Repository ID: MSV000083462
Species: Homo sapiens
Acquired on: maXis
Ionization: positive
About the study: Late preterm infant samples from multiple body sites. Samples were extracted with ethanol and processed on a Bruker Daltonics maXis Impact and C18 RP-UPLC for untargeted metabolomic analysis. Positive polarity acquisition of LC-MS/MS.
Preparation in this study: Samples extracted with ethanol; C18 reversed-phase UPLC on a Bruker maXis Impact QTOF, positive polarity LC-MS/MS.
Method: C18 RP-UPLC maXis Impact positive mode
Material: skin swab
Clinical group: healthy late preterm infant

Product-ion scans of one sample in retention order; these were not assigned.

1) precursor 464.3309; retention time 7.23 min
                      m/z    relative abundance (%)
===================================================
                 464.3241                       100
                 462.3093                         7
                 461.3027                        10
                 433.1976                         7
                 377.2056                         9
                 375.2141                        11
                 333.2029                        12
                 318.2160                         8
                 296.2021                        13
                 289.1689                        14
                 283.1849                        14
                 177.1177                        27
                 156.0784                         7
                 144.0810                         8
                 133.0892                        70
                 102.0725                         8
                  89.0637                        49
                  85.1051                         6

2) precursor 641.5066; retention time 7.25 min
                      m/z    relative abundance (%)
===================================================
                 641.5033                         4
                 639.4295                        90
                 459.2955                         8
                 415.2646                         6
                 327.2162                         4
                 315.3009                         5
                 239.1547                         6
                 221.1444                        12
                 183.2141                         7
                 178.1227                         8
                 177.1186                        43
                 134.0944                         6
                 133.0901                       100
                 131.0749                         6
                 127.1535                         7
                 113.1362                         5
                 111.1225                         6
                  99.1216                         6
                  89.0634                        47
                  87.0465                         8
                  85.1049                        11
                  71.0894                         5

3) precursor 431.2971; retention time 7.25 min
                      m/z    relative abundance (%)
===================================================
                 431.2960                        28
                 429.7900                         3
                 429.3347                       100
                 428.7878                        32
                 428.2881                        36
                 406.2705                         4
                 321.1326                         3
                 277.1088                         4
                 251.0891                         7
                 241.2231                         3
                 233.0788                         7
                 207.0624                         4
                 205.1022                         2
                 189.0511                         3
                 133.0895                         7
                  89.0613                         4

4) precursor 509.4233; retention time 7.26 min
                      m/z    relative abundance (%)
===================================================
                 507.3487                       100
                 375.2091                         2
                 362.7460                         2
                 333.1955                         3
                 327.2090                         5
                 251.0878                         2
                 221.1449                         2
                 207.0625                         2
                 177.1182                         9
                 134.0932                         2
                 133.0904                        25
                 125.1373                         2
                  89.0641                        11
                  85.1034                         3

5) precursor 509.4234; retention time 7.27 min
                      m/z    relative abundance (%)
===================================================
                 509.4222                         2
                 507.3485                       100
                 483.8129                         3
                 419.2380                         3
                 362.2547                         5
                 327.2136                         4
                 289.1724                         2
                 283.1844                         3
                 239.1571                         3
                 195.1274                         4
                 178.1213                         2
                 177.1174                        17
                 166.0959                         2
                 144.0792                         2
                 134.0945                         6
                 133.0904                        37
                 131.0742                         3
                 111.1192                         2
                  90.0651                         2
                  89.0634                        31
                  85.1049                         6
                  71.0899                         4

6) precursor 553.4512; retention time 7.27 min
                      m/z    relative abundance (%)
===================================================
                 551.3765                       100
                 550.3594                         4
                 419.2436                         5
                 377.2281                         4
                 371.2416                         7
                 333.2015                        10
                 318.2144                         6
                 221.1436                         8
                 177.1184                        37
                 144.0800                         5
                 134.0951                         7
                 133.0905                        95
                 131.0737                         4
                 117.0935                         5
                 113.1370                         4
                 111.1233                         4
                 107.0745                         4
                  99.1236                         4
                  89.0630                        58
                  87.0479                         4
                  85.1051                         7
                  71.0889                         6

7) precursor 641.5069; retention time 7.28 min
                      m/z    relative abundance (%)
===================================================
                 641.5057                         6
                 639.4288                        27
                 638.4357                         4
                 459.2923                         4
                 406.2702                         5
                 315.3040                         5
                 227.2467                         4
                 221.1460                         8
                 183.2181                         5
                 178.1227                         5
                 177.1187                        35
                 175.1028                         4
                 134.0927                         6
                 133.0902                       100
                 131.0728                         6
                 127.1529                         8
                 117.0961                         7
                 113.1354                         7
                  89.0631                        45
                  87.0476                         4
                  85.1043                        10
                  71.0885                         4

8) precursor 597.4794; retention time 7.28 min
                      m/z    relative abundance (%)
===================================================
                 597.4789                         6
                 595.4032                        44
                 479.1853                         4
                 415.2722                         5
                 381.1076                        14
                 340.2260                         5
                 327.2130                         4
                 315.2994                         4
                 233.0862                        13
                 221.1451                         7
                 177.1173                        33
                 163.0801                         6
                 149.0650                         7
                 134.0944                         8
                 133.0900                       100
                 127.1522                         6
                 117.0951                         6
                 111.1220                         9
                  89.0630                        60
                  87.0491                         5
                  85.1055                        13
                  71.0894                         6

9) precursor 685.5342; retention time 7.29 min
                      m/z    relative abundance (%)
===================================================
                 683.4595                        19
                 651.4045                         7
                 503.3243                         5
                 459.2998                         5
                 406.2736                         4
                 355.2939                         9
                 315.2967                         9
                 271.2704                         5
                 227.2449                         7
                 221.1472                        11
                 177.1172                        43
                 175.1015                         5
                 134.0938                        10
                 133.0909                       100
                 131.0757                         6
                 127.1534                         8
                 117.0951                         5
                 113.1370                        11
                 111.1207                         4
                  89.0638                        39
                  87.0493                         5
                  85.1047                        10

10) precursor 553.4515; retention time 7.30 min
                      m/z    relative abundance (%)
===================================================
                 551.3739                        41
                 509.4247                         4
                 384.2691                         4
                 371.2420                         9
                 333.1971                         7
                 327.2117                         5
                 318.2157                         7
                 283.1833                         6
                 227.2449                         4
                 221.1455                         4
                 178.1230                         6
                 177.1168                        40
                 134.0941                         7
                 133.0905                       100
                 127.1540                         7
                 117.0934                         7
                 113.1370                         7
                 111.1204                         6
                  90.0678                         4
                  89.0640                        60
                  85.1054                        10
                  71.0875                         7

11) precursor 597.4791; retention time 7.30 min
                      m/z    relative abundance (%)
===================================================
                 597.4760                         5
                 595.4016                        21
                 553.4502                         7
                 415.2747                         8
                 384.2584                         4
                 381.1079                         8
                 371.2371                         4
                 340.2330                         5
                 315.3046                         4
                 233.0873                         5
                 221.1449                         9
                 177.1194                        46
                 175.1029                         5
                 134.0960                         8
                 133.0901                       100
                 127.1534                         6
                 117.0937                         7
                 113.1375                         6
                  99.1211                         6
                  89.0636                        47
                  85.1049                        16
                  71.0889                         5

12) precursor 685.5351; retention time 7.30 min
                      m/z    relative abundance (%)
===================================================
                 683.4544                        18
                 682.4598                         8
                 682.4257                         8
                 384.2579                         7
                 362.7490                         5
                 362.2487                         5
                 355.2947                         8
                 315.3021                         7
                 221.1470                        13
                 183.2173                        10
                 178.1210                         5
                 177.1182                        54
                 175.1005                         5
                 134.0946                        12
                 133.0904                       100
                 127.1533                         7
                 117.0938                         8
                 113.1368                         7
                 111.1207                         7
                  89.0632                        45
                  85.1053                         6
                  71.0894                         8

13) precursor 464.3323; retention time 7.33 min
                      m/z    relative abundance (%)
===================================================
                 419.2395                         6
                 415.2851                         6
                 377.2287                        13
                 371.2573                         6
                 345.2420                         6
                 333.1998                        14
                 296.1984                         7
                 289.1673                        16
                 283.1806                        17
                 274.1841                         6
                 251.0899                         6
                 239.1575                         5
                 195.1279                        12
                 177.1185                        30
                 134.0952                         7
                 133.0900                       100
                 111.1202                         5
                 107.0749                         5
                  97.1039                         8
                  90.0652                         6
                  89.0630                        76
                  85.1051                        24

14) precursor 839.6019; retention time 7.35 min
                      m/z    relative abundance (%)
===================================================
                 839.6006                       100
                 837.5850                         1
                 133.0900                         1

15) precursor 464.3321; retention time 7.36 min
                      m/z    relative abundance (%)
===================================================
                 461.2991                         8
                 433.2076                         9
                 415.2034                        10
                 389.2749                         7
                 377.2235                        11
                 333.1964                        16
                 296.2057                        16
                 283.1848                        25
                 274.1878                        13
                 252.1743                        15
                 239.1554                        13
                 195.1301                         7
                 178.1212                        13
                 177.1198                        47
                 134.0962                        10
                 133.0903                       100
                 127.1504                         8
                 113.1334                         9
                 111.1213                        13
                  89.0643                        96
                  85.1057                        29
                  71.0906                        15

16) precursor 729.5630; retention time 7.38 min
                      m/z    relative abundance (%)
===================================================
                 729.5614                         5
                 726.4948                         5
                 406.2716                         4
                 315.2986                         6
                 271.2726                        10
                 227.2457                         6
                 221.1456                        12
                 183.2170                        14
                 178.1218                         5
                 177.1181                        52
                 135.1024                         5
                 134.0942                        10
                 133.0901                       100
                 131.0744                         5
                 127.1523                         8
                 117.0944                         7
                 113.1366                         7
                  99.1210                         6
                  89.0628                        40
                  87.0472                         6
                  85.1048                        10
                  71.0887                         6

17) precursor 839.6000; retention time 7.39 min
                      m/z    relative abundance (%)
===================================================
                 839.6000                       100
                 133.0903                         1

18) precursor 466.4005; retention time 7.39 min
                      m/z    relative abundance (%)
===================================================
                 463.3183                         7
                 431.2726                         6
                 419.2408                         5
                 333.1990                        12
                 318.2198                         5
                 296.1995                         6
                 289.1780                         6
                 283.1876                        13
                 239.1549                        10
                 183.2174                         6
                 177.1168                        33
                 151.1010                         5
                 134.0957                         7
                 133.0900                       100
                 117.0940                         8
                 113.1360                         4
                 111.1229                         5
                  99.1212                        10
                  90.0677                         5
                  89.0631                        77
                  85.1047                        20
                  71.0892                         8

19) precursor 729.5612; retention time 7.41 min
                      m/z    relative abundance (%)
===================================================
                 729.5544                         7
                 726.4948                         5
                 697.4275                         4
                 384.2593                         5
                 315.2978                         9
                 271.2739                         8
                 265.1715                         4
                 227.2435                         9
                 221.1443                        10
                 183.2164                        20
                 177.1179                        60
                 175.0991                         5
                 141.1672                         7
                 134.0914                         8
                 133.0901                       100
                 131.0745                         7
                 127.1506                         5
                 117.0942                         7
                 113.1350                         6
                  89.0635                        46
                  87.0480                         6
                  85.1053                        10

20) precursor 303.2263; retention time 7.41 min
                      m/z    relative abundance (%)
===================================================
                 145.0915                        28
                  99.0113                         8
                  89.0268                       100
                  71.0158                        27

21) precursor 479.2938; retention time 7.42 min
                      m/z    relative abundance (%)
===================================================
                 477.3321                        10
                 476.3262                         8
                 465.3952                         6
                 349.1536                         7
                 293.0898                        11
                 283.1850                         6
                 275.0804                         7
                 239.1573                         4
                 237.0233                        13
                 220.0152                        11
                 219.0121                       100
                 201.0014                        10
                 195.1281                         3
                 193.0704                         8
                 191.0160                        14
                 177.1169                        11
                 155.0166                         3
                 147.0257                         6
                 137.0043                        52
                 133.0905                        25
                  89.0638                        17
                  85.1033                         4

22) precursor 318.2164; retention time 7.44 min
                      m/z    relative abundance (%)
===================================================
                 318.2153                       100
                 296.7044                         7
                 296.2015                        10
                 277.1054                        27
                 275.1941                         4
                 251.0878                        32
                 233.0772                        23
                 227.1089                        16
                 225.0686                         6
                 207.0594                        26
                 205.0965                        12
                 189.0491                         9
                 183.0845                        21
                 181.0443                        12
                 163.0341                        14
                 161.0694                        16
                 150.0674                        20
                 149.0641                        23
                 145.0209                         5
                 106.0411                         7
                 105.0357                         7
                  89.0282                         8

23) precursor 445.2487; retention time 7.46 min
                      m/z    relative abundance (%)
===================================================
                 445.2487                        11
                 443.3506                       100
                 389.1841                         5
                 333.1201                         2
                 315.1075                         4
                 259.0431                         3
                 179.0742                         3

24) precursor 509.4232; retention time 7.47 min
                      m/z    relative abundance (%)
===================================================
                 507.3266                        12
                 441.1724                        10
                 367.0964                         6
                 327.2130                        15
                 297.2043                        11
                 296.7038                        44
                 296.2029                       100
                 283.1828                        11
                 274.1912                        10
                 205.0994                         5
                 195.1309                         7
                 183.2153                        13
                 180.9971                         5
                 177.1169                        29
                 134.0931                        11
                 133.0905                        96
                 127.1540                         5
                 111.1211                         6
                  99.1215                         7
                  89.0633                        83
                  85.1062                        16
                  71.0891                         9

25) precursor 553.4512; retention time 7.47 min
                      m/z    relative abundance (%)
===================================================
                 553.4506                         4
                 509.4189                         5
                 371.2390                         8
                 341.2285                         5
                 340.7311                        18
                 340.2295                        47
                 327.2108                         6
                 318.2149                         5
                 221.1460                         6
                 183.2171                         8
                 177.1183                        37
                 134.0948                         7
                 133.0904                       100
                 127.1538                         5
                 117.0958                         7
                 113.1371                         7
                  99.1208                         6
                  97.1052                         4
                  90.0680                         4
                  89.0634                        65
                  85.1040                        12
                  71.0886                         7

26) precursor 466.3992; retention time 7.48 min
                      m/z    relative abundance (%)
===================================================
                 367.2072                         6
                 321.1389                         4
                 311.1388                         6
                 293.1263                         6
                 283.1876                        13
                 252.1760                        56
                 239.1567                         4
                 237.0602                        11
                 199.0073                        21
                 180.9956                       100
                 177.1168                        34
                 162.9860                        21
                 161.0707                         8
                 152.9996                        20
                 134.0914                         4
                 133.0908                        91
                 117.0942                         4
                  97.1044                         4
                  90.0655                         5
                  89.0634                        78
                  85.1052                        19
                  71.0896                         8

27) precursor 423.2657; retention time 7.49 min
                      m/z    relative abundance (%)
===================================================
                 237.0600                         4
                 199.0068                        16
                 181.9986                         4
                 180.9955                       100
                 162.9844                        36
                 152.9996                        50
                 134.9883                        11

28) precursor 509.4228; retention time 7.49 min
                      m/z    relative abundance (%)
===================================================
                 507.3221                         7
                 465.3940                         4
                 441.1688                         5
                 327.2123                         9
                 296.7054                        13
                 296.2018                        40
                 283.1810                        10
                 274.1869                        10
                 239.1584                         6
                 221.1494                         6
                 183.2171                         8
                 177.1177                        32
                 134.0912                        11
                 133.0900                       100
                 127.1526                         5
                 107.0738                         5
                  99.1198                         5
                  89.0632                        74
                  87.0475                         6
                  86.1080                         6
                  85.1039                        10
                  71.0899                         7

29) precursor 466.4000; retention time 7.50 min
                      m/z    relative abundance (%)
===================================================
                 283.1855                        14
                 252.1756                        24
                 239.1567                        11
                 237.0649                        10
                 199.0060                        20
                 183.2168                         4
                 180.9960                        59
                 178.1203                         4
                 177.1189                        32
                 162.9843                         9
                 161.0746                         6
                 153.0003                        10
                 134.0951                         5
                 133.0898                       100
                 127.1514                         4
                 117.0938                         4
                 113.1355                        10
                 111.1211                         6
                 107.0760                         5
                  89.0635                        83
                  85.1046                        24
                  71.0895                         9

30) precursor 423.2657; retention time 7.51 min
                      m/z    relative abundance (%)
===================================================
                 237.0594                         4
                 199.0067                        17
                 181.9989                         5
                 180.9956                       100
                 162.9845                        36
                 152.9997                        51
                 134.9883                        11
                 133.0901                         3
                  89.0630                         2

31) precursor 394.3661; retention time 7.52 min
                      m/z    relative abundance (%)
===================================================
                 251.0509                        21
                 230.1657                        23
                 195.1290                       100
                 183.2178                        15
                 181.0065                        17
                 177.1190                        34
                 151.1022                        45
                 148.0449                        19
                 139.0369                        24
                 133.0894                        83
                  95.0870                        17
                  89.0623                        68
                  71.0895                        24

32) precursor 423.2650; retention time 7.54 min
                      m/z    relative abundance (%)
===================================================
                 237.0607                         4
                 199.0064                        15
                 181.9984                         4
                 180.9954                       100
                 163.9884                         2
                 162.9843                        35
                 154.0033                         2
                 152.9994                        49
                 134.9886                        11
                 133.0899                         3
                  89.0631                         3

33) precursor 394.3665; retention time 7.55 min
                      m/z    relative abundance (%)
===================================================
                 391.7596                        22
                 377.3430                        32
                 195.1295                        93
                 177.1157                        44
                 159.1239                        30
                 151.1015                        22
                 133.0905                       100
                 105.0357                        21
                  89.0633                        92
                  85.1058                        34
                  71.0893                        21

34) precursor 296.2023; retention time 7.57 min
                      m/z    relative abundance (%)
===================================================
                 296.2014                       100
                 278.1071                         7
                 277.1039                        36
                 275.1999                         5
                 274.1864                         9
                 252.0880                         6
                 251.0891                        49
                 234.0822                         9
                 233.0778                        30
                 225.0695                        12
                 207.0605                        46
                 205.0970                        29
                 189.0516                        15
                 183.0846                        22
                 181.0451                        19
                 163.0324                        18
                 161.0701                        29
                 148.0634                         8
                 145.0199                         4
                 139.0532                        13
                 137.0191                         6
                 119.0045                         8

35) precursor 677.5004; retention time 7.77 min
                      m/z    relative abundance (%)
===================================================
                 677.5002                       100
                 675.4694                         1
                 631.4050                         1
                 366.1490                         5
                 365.1465                        25
                 338.1173                         2
                 337.1131                        13

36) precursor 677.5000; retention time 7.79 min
                      m/z    relative abundance (%)
===================================================
                 677.5005                       100
                 675.4779                         2
                 366.1493                         6
                 365.1461                        35
                 365.0801                         1
                 338.1142                         2
                 337.1136                        16

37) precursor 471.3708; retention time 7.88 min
                      m/z    relative abundance (%)
===================================================
                 469.3586                        40
                 454.3582                        50
                 453.3513                       100
                 425.3581                        44
                 409.3273                        22
                 383.3441                        30

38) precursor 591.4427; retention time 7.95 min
                      m/z    relative abundance (%)
===================================================
                 591.4501                         4
                 589.4445                        60
                 429.3843                         4
                 413.3796                         5
                 412.3765                        33
                 411.3737                       100

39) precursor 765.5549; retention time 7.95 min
                      m/z    relative abundance (%)
===================================================
                 765.5539                       100
                 763.5544                         1
                 763.4554                         1
                 762.5587                         1
                 762.4827                         2
                 452.2838                         4
                 451.2817                        14
                 450.3193                         6
                 449.3143                        21
                 449.2321                         1
                 338.1138                         1
                 337.1109                         3
                 133.0870                         1

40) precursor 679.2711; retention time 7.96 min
                      m/z    relative abundance (%)
===================================================
                 677.4985                        65
                 676.4772                         2
                 367.1526                         2
                 366.1488                        23
                 365.1462                       100
                 339.1184                         2
                 338.1167                        10
                 337.1136                        52

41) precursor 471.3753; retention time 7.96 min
                      m/z    relative abundance (%)
===================================================
                 471.3741                       100
                 455.3607                         3
                 454.3613                         6
                 453.3492                         8
                 437.3527                        10
                 411.3399                         6
                 383.3322                         4
                 197.0160                         3
                 177.1630                         3
                 125.0991                         3
                 113.0260                         4

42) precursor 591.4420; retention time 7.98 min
                      m/z    relative abundance (%)
===================================================
                 591.4492                         3
                 589.4453                        35
                 429.3845                         3
                 413.3820                         5
                 412.3769                        35
                 411.3728                       100

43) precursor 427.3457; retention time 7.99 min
                      m/z    relative abundance (%)
===================================================
                 427.3479                       100
                 409.3145                         4
                 382.3268                         5
                 381.3293                        11
                 149.1349                         4
                 133.1040                         5
                 109.1036                         5

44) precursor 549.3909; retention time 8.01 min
                      m/z    relative abundance (%)
===================================================
                 549.3906                       100
                 547.3795                         9
                 546.4210                        24
                 338.1094                         2
                 337.1129                        11

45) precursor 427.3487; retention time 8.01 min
                      m/z    relative abundance (%)
===================================================
                 427.3505                       100
                 425.3477                         6
                 381.3240                        10
                 340.2811                        10
                 159.1209                         6
                 143.0895                         6
                 135.1193                         7
                 121.1046                         5

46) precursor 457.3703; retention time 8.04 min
                      m/z    relative abundance (%)
===================================================
                 455.3655                       100
                 440.3719                         4
                 439.3719                        14
                 438.3581                         5
                 437.3549                        19
                 422.3633                        16
                 421.3575                        44
                 403.3472                         6
                 283.2121                         3
                 233.1610                         4
                 215.1499                         9
                 199.1518                         4
                 193.1603                         3
                 191.1849                         3
                 189.1703                         4
                 187.1531                         3
                 175.1529                         7
                 161.1359                         4
                 135.1228                         3
                 133.1061                         4
                 121.1042                         3
                 105.0369                         4

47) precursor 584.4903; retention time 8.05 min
                      m/z    relative abundance (%)
===================================================
                 582.3900                        15
                 567.4657                        20
                 371.2461                        14
                 177.1177                        19
                 141.1673                        16
                 133.0900                       100
                 125.0988                        14
                  89.0622                        67

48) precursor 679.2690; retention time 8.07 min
                      m/z    relative abundance (%)
===================================================
                 677.4990                        40
                 367.1498                         2
                 366.1477                        20
                 365.1451                       100
                 338.1175                        10
                 337.1127                        47

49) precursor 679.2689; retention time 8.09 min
                      m/z    relative abundance (%)
===================================================
                 677.4991                        38
                 514.4248                         2
                 367.1519                         4
                 366.1482                        19
                 365.1449                       100
                 338.1188                        10
                 337.1125                        55

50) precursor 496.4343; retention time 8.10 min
                      m/z    relative abundance (%)
===================================================
                 494.5743                        40
                 494.3472                        39
                 493.3435                       100
                 441.2192                        43
                 439.2081                        33
                 393.2001                        21
                 385.1622                        19
                 366.2115                        13
                 365.2067                        43
                 133.0907                        22

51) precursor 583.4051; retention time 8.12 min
                      m/z    relative abundance (%)
===================================================
                 583.4065                       100
                 581.3872                         4
                 580.8984                         2
                 580.4024                         3
                 227.1335                         2
                 177.1157                         3
                 133.0903                         4
                  89.0617                         2

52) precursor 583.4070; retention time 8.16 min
                      m/z    relative abundance (%)
===================================================
                 583.4066                       100
                 581.8927                         2
                 581.3696                         3
                 580.4111                         3
                 483.3833                         2
                 389.2592                         2
                 177.1165                         2
                 133.0914                         4

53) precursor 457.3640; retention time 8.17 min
                      m/z    relative abundance (%)
===================================================
                 457.3611                       100
                 455.3596                        18
                 441.3803                         1
                 441.3382                         1
                 439.3687                         5
                 438.3574                         3
                 437.3524                         5
                 423.3443                         1
                 422.3601                         3
                 421.3584                         9
                 203.1819                         2
                 203.1485                         2
                 193.1648                         1
                 189.1655                         2
                 187.1566                         1
                 175.1522                         2
                 173.1340                         2
                 149.1368                         1
                 149.0608                         1
                 133.1049                         3
                 121.1028                         1
                 119.0898                         1

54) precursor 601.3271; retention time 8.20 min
                      m/z    relative abundance (%)
===================================================
                 601.3265                       100
                 599.4278                         2
                 546.2654                         5
                 545.2619                        16
                 528.2545                         4
                 527.2520                        16
                 502.2711                         1
                 501.2726                         4
                 500.2607                         3
                 499.2574                        11
                 472.1899                         3
                 471.1879                        10
                 445.2054                         2
                 443.1928                         4
                 427.1955                         2
                 371.1349                         1
                 316.1082                         4
                 315.1044                        34
                 260.0471                         1
                 259.0398                        11
                 179.0729                        12
                 177.0341                         2

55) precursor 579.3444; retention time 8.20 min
                      m/z    relative abundance (%)
===================================================
                 449.2045                         7
                 393.1408                         7
                 375.1288                         5
                 337.0761                         2
                 319.0653                        13
                 293.1227                         3
                 291.0686                         5
                 281.0108                         5
                 264.0042                         9
                 263.0011                       100
                 244.9904                        21
                 237.0573                        12
                 236.0092                         2
                 235.0059                        34
                 219.0102                         8
                 216.9948                         8
                 199.0057                         8
                 191.0159                         3
                 180.9942                        44
                 162.9824                         6
                 152.9986                         6
                 145.0076                         2

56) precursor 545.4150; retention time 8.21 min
                      m/z    relative abundance (%)
===================================================
                 545.4167                       100
                 543.3973                         5
                 338.1169                         5
                 337.1127                        18

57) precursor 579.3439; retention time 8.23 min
                      m/z    relative abundance (%)
===================================================
                 449.2045                         7
                 393.1395                         5
                 375.1313                         5
                 337.0781                         3
                 320.0706                         3
                 319.0648                        13
                 293.1205                         3
                 291.0709                         4
                 281.0125                         3
                 275.0731                         3
                 264.0032                         8
                 263.0009                       100
                 244.9901                        20
                 237.0576                         7
                 236.0075                         3
                 235.0056                        30
                 219.0104                         7
                 216.9949                         8
                 199.0042                         7
                 180.9935                        43
                 162.9838                         6
                 152.9974                         7

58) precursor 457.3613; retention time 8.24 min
                      m/z    relative abundance (%)
===================================================
                 457.3617                       100
                 455.3584                         3
                 199.0283                        15
                 149.1002                         2
                 149.0646                         3
                 135.1191                         4
                 127.0429                         4
                 123.1204                         2

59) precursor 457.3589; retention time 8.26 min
                      m/z    relative abundance (%)
===================================================
                 457.3619                       100
                 455.3472                         7
                 207.1808                         5
                 199.0288                        15
                 197.0108                         4
                 149.0643                         4
                 127.0388                         4

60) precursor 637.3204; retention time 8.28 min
                      m/z    relative abundance (%)
===================================================
                 637.3210                        38
                 635.4498                         3
                 634.4290                         2
                 583.2691                         4
                 582.2614                        30
                 581.2563                       100
                 526.1987                        10
                 525.1915                        32
                 470.1378                         2
                 469.1296                         6
                 449.1649                         2
                 394.0936                         4
                 393.0957                        35
                 338.0349                         3
                 337.1116                         5
                 337.0326                        24
                 325.2058                         9
                 239.0490                         3
                 147.1206                         4

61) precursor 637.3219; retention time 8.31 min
                      m/z    relative abundance (%)
===================================================
                 637.3218                        40
                 635.4323                         8
                 634.4504                         8
                 583.2568                         8
                 582.2592                        32
                 581.2559                       100
                 526.1927                         8
                 525.1935                        27
                 469.1257                         9
                 394.0974                         5
                 393.0930                        26
                 337.1126                        31
                 337.0302                        19
                 326.2114                         4
                 325.2090                        19
                 239.0529                        10
                 147.1189                         9

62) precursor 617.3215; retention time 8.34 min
                      m/z    relative abundance (%)
===================================================
                 617.3229                       100
                 615.4455                        13
                 614.4424                        14
                 561.2607                        13
                 558.0296                        18
                 543.2408                         9
                 540.0168                        76
                 478.0002                        22
                 476.0004                        16
                 457.9942                         8
                 455.9995                        11
                 415.9834                        10
                 413.9875                         9
                 393.9758                        13
                 389.1819                         9
                 331.9598                         9
                 331.0960                         7
                 315.1042                        26
                 275.0386                         8
                 269.1406                        20
                 259.0391                        13
                 179.0715                        11

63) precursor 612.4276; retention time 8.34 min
                      m/z    relative abundance (%)
===================================================
                 612.4271                       100
                 610.4293                         1
                 610.3412                         2
                 609.9269                         3
                 609.4162                         4
                 609.3513                         3
                 417.2540                         1
                 283.2698                         6
                 269.1415                         2
                 259.0396                         1
                 209.0644                         2
                 117.0935                         2
